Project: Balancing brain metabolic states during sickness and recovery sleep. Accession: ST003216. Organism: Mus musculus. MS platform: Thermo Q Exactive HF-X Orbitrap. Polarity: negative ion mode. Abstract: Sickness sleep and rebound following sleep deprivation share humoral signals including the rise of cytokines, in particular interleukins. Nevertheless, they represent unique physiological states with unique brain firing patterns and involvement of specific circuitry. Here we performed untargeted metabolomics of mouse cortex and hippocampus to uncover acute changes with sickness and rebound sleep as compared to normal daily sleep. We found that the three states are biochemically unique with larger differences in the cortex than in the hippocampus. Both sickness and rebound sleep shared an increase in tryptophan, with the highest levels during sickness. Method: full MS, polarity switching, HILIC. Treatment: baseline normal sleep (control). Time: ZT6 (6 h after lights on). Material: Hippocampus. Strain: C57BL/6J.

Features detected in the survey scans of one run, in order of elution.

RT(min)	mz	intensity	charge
25.52	174.0403	2.7e6	-
25.52	96.9694	2.2e6	-
25.56	166.9932	1.2e6	-
25.58	138.0193	3.7e6	-
25.60	93.0343	4.4e6	-
25.68	151.0396	4.8e6	-
25.68	93.0343	4.7e6	-
25.68	128.0349	4.4e6	-
25.69	143.1073	3.8e6	-
25.69	182.9636	5.6e5	-
25.71	123.0213	4.5e5	-
25.83	87.0449	3.7e6	-
25.88	128.0350	4.2e6	-
25.90	107.0360	3.2e6	-
25.90	132.0563	1.3e6	-
25.90	121.0516	1.2e6	-
25.90	163.0622	1.0e6	-
25.90	145.0516	7.8e5	-
25.90	82.0409	7.2e5	-
25.90	148.0513	7.2e5	-
25.90	136.0512	7.0e5	-
25.90	134.0356	6.5e5	-
25.90	133.0516	5.7e5	-
25.90	150.0669	5.2e5	-
25.90	159.0673	5.1e5	-
25.90	122.0356	5.0e5	-
25.90	131.0359	4.5e5	-
25.90	173.0825	4.2e5	-
25.90	175.0621	4.2e5	-
25.90	177.0777	4.0e5	-
25.90	157.0517	4.0e5	-
25.90	118.0407	3.9e5	-
25.90	147.0673	3.5e5	-
25.90	108.0200	3.4e5	-
25.90	202.0730	3.3e5	-
25.92	120.0564	4.3e5	-
